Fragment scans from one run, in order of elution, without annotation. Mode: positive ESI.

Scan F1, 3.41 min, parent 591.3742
W [≤ 10 %] at m/z 87.047,116.073,131.075,134.091,221.141,267.167,275.093,337.119,591.377.
M [10–30 %] at m/z 213.127.
S [> 30 %] at m/z 89.063,133.089,177.116.

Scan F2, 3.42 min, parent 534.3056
W [≤ 10 %] at m/z 70.067,86.099,116.074,122.030,145.104,157.106,159.121,181.102,209.098,211.151,214.131,251.186,253.201,326.216,327.185,515.192.
M [10–30 %] at m/z 277.202,295.213.
S [> 30 %] at m/z 213.129.

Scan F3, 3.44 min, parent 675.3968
W [≤ 10 %] at m/z 116.073,129.059,131.074,149.061,195.126,199.101,243.132,252.096,305.166,329.123,349.193,675.393.
M [10–30 %] at m/z 87.047,99.046,111.047,155.075,163.078,173.084,177.116,214.131,351.130,366.150,673.357.
S [> 30 %] at m/z 89.062,133.089,213.128,337.112,365.145.

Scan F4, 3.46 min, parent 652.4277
W [≤ 10 %] at m/z 87.046,131.073,134.093,175.101,221.143,636.406.
M [10–30 %] at m/z 338.116,635.402,652.428.
S [> 30 %] at m/z 89.062,133.089,177.116,337.113.

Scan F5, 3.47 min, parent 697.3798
W [≤ 10 %] at m/z 133.090,177.115,213.127.
S [> 30 %] at m/z 697.379.

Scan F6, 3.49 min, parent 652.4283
W [≤ 10 %] at m/z 177.117,635.403.
M [10–30 %] at m/z 89.063,133.089,338.116.
S [> 30 %] at m/z 337.113.

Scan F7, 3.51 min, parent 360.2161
W [≤ 10 %] at m/z 83.051,86.101,100.055,122.067,125.062,129.058,130.061,144.083,173.088,177.117,207.058,221.158,231.084,251.086,263.088,277.105,337.177.
M [10–30 %] at m/z 69.039,87.047,111.048,133.090,155.075,164.082,185.077.
S [> 30 %] at m/z 89.063,99.048,105.036,163.080.

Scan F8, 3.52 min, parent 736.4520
W [≤ 10 %] at m/z 125.064,129.058,131.074,134.095,175.102,199.102,213.126,217.114,239.155,243.133,261.139,287.157,331.183,349.195,393.222.
M [10–30 %] at m/z 87.047,99.048,111.047,173.084,221.144,305.166,720.429,736.454.
S [> 30 %] at m/z 89.062,133.089,155.074,177.117,719.425.

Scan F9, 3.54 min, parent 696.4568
W [≤ 10 %] at m/z 87.047,131.074,134.093,175.101,178.120,221.144,309.202,680.433.
M [10–30 %] at m/z 679.430,696.456.
S [> 30 %] at m/z 89.063,133.090,177.117.

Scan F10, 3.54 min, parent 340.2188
W [≤ 10 %] at m/z 58.048,86.099,87.047,106.040,107.073,111.075,123.086,124.081,146.094,177.119,263.085.
M [10–30 %] at m/z 73.032,80.058,102.071,133.089,338.116.
S [> 30 %] at m/z 89.062,105.037,163.080.

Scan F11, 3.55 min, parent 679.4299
W [≤ 10 %] at m/z 351.133,367.153.
M [10–30 %] at m/z 89.062,177.118,213.129,338.118,366.149.
S [> 30 %] at m/z 133.090,337.113,365.146.

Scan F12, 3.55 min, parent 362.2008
W [≤ 10 %] at m/z 123.083,145.020,163.034,170.065,181.041,208.063,225.068,231.079,245.073,263.089,288.177.
M [10–30 %] at m/z 89.062,106.041,133.089,164.083,177.117,185.075,189.048,207.060,232.069,251.086,277.103,359.189,359.693,360.189.
S [> 30 %] at m/z 105.036,163.080,362.201.

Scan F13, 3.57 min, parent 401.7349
M [10–30 %] at m/z 122.069,177.116,183.084,260.119,282.126,303.148,321.131,379.694.
S [> 30 %] at m/z 87.047,89.063,99.047,111.048,133.090,146.029,161.069,207.059,233.077,251.086,261.136,277.101,305.165,331.178,347.179,349.193,375.211,379.190,391.201,393.222.

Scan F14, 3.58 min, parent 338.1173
M [10–30 %] at m/z 86.098,110.063,154.936,163.080,167.078,178.084,190.959,193.139,215.023,252.095.
S [> 30 %] at m/z 338.117.

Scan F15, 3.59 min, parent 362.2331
W [≤ 10 %] at m/z 107.053,124.085,164.083,170.065.
M [10–30 %] at m/z 80.058,87.047,102.071,177.117.
S [> 30 %] at m/z 73.032,89.063,105.037,133.089,163.080.

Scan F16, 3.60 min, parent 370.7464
W [≤ 10 %] at m/z 86.098,107.090,134.095,137.101,149.064,151.154,170.064,175.153,178.122,213.147,221.149,233.159,239.155,240.129.
M [10–30 %] at m/z 73.032,80.058,87.047,102.071,109.104,124.084,135.121,177.117,193.163,211.178,212.135.
S [> 30 %] at m/z 89.062,133.090.

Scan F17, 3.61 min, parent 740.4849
W [≤ 10 %] at m/z 87.047,131.074,134.092,175.102,724.463.
M [10–30 %] at m/z 221.145,723.459,740.484.
S [> 30 %] at m/z 89.063,133.089,177.117.

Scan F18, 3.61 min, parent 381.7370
W [≤ 10 %] at m/z 87.047,315.168.
M [10–30 %] at m/z 124.083,134.092,163.032,174.077,181.043,183.083,189.050,196.089,205.098,218.104,225.072,240.120,262.133,271.138,284.147,321.136,359.692,365.160.
S [> 30 %] at m/z 89.063,133.089,177.116,207.060,233.076,251.086,277.104,359.197.

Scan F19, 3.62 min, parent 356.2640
W [≤ 10 %] at m/z 99.103,100.115,105.036,127.127,163.079,184.194,239.181,243.176.
M [10–30 %] at m/z 86.099,155.122,211.186.
S [> 30 %] at m/z 98.099,183.190.

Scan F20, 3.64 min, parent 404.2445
M [10–30 %] at m/z 83.052,111.048,113.064,122.069,125.065,137.063,144.081,149.061,155.069,166.094,173.088,207.059,218.106,233.075,243.096,251.086,277.105,321.130,349.190,378.168,381.207,381.708,401.708.
S [> 30 %] at m/z 87.047,89.063,99.046,133.089,177.115.

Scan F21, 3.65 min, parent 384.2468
W [≤ 10 %] at m/z 111.075,131.073,134.093,183.154,205.138.
M [10–30 %] at m/z 80.057,87.046,102.071,124.085,177.116.
S [> 30 %] at m/z 73.032,89.063,133.089.

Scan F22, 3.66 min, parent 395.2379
W [≤ 10 %] at m/z 80.058,87.048,144.082,221.142,375.210.
M [10–30 %] at m/z 73.031,102.072,124.085.
S [> 30 %] at m/z 89.062,133.090,177.117.

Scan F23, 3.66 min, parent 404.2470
W [≤ 10 %] at m/z 183.084,249.121,252.090.
M [10–30 %] at m/z 87.046,102.071,144.081,161.070,163.032,174.077,181.043,196.091,221.144,240.119,262.135,303.124,321.130,359.194,365.158,381.709.
S [> 30 %] at m/z 89.063,133.089,177.116,207.061,218.104,233.076,251.087,277.103,381.208.

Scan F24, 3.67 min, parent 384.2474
W [≤ 10 %] at m/z 58.047,107.074,111.077,124.084,134.091,149.061,177.117,183.155,205.135.
M [10–30 %] at m/z 80.058,87.048,102.070.
S [> 30 %] at m/z 73.031,89.063,133.090.

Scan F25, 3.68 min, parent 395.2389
W [≤ 10 %] at m/z 58.046,73.031,87.047,124.085,131.073,134.096,144.078,145.105,159.119,160.118,204.048,221.143,236.101,237.100,259.140,277.149,393.171.
M [10–30 %] at m/z 102.071.
S [> 30 %] at m/z 89.063,133.090,177.117.

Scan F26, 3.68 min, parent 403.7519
M [10–30 %] at m/z 86.100,102.071,105.036,149.065,181.045,189.049,198.116,207.059,215.029,216.130,218.107,225.069,226.115,240.121,262.138,278.106,285.072,365.033,381.711.
S [> 30 %] at m/z 89.063,133.090,177.118,196.091,233.077,251.088,277.105,321.132,381.206.

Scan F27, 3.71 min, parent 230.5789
W [≤ 10 %] at m/z 77.041,119.005,150.068,163.033,181.044,198.021,216.033.
M [10–30 %] at m/z 95.053,106.041,160.996.
S [> 30 %] at m/z 105.037,149.064,179.007,197.018,215.029.

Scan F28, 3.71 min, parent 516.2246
M [10–30 %] at m/z 133.105,147.122,161.138,173.138,185.139,197.138,199.154,209.140,213.171,223.154,253.203,280.222,282.239,298.233,377.191,379.204,396.205,500.224.
S [> 30 %] at m/z 122.031,145.105,157.106,159.122,255.218,279.219,281.235,297.231,395.201,499.198.

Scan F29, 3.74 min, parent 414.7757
W [≤ 10 %] at m/z 80.056,87.047,90.065,105.038,111.077,144.080,208.137,215.031,221.144,230.076,285.072.
M [10–30 %] at m/z 73.032,102.069,124.085,134.093,149.066,167.076,177.117.
S [> 30 %] at m/z 89.063,133.090,233.086.

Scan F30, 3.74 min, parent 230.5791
W [≤ 10 %] at m/z 150.068,163.033,181.044,198.023,216.032.
M [10–30 %] at m/z 77.042,95.053,106.041,160.997.
S [> 30 %] at m/z 105.037,149.064,179.007,197.018,215.029.

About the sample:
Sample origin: Homo sapiens
Mass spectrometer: maXis
Preparation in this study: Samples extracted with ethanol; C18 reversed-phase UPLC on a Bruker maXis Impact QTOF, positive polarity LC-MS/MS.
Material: feces
Method: C18 RP-UPLC maXis Impact positive mode
Clinical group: healthy late preterm infant
MassIVE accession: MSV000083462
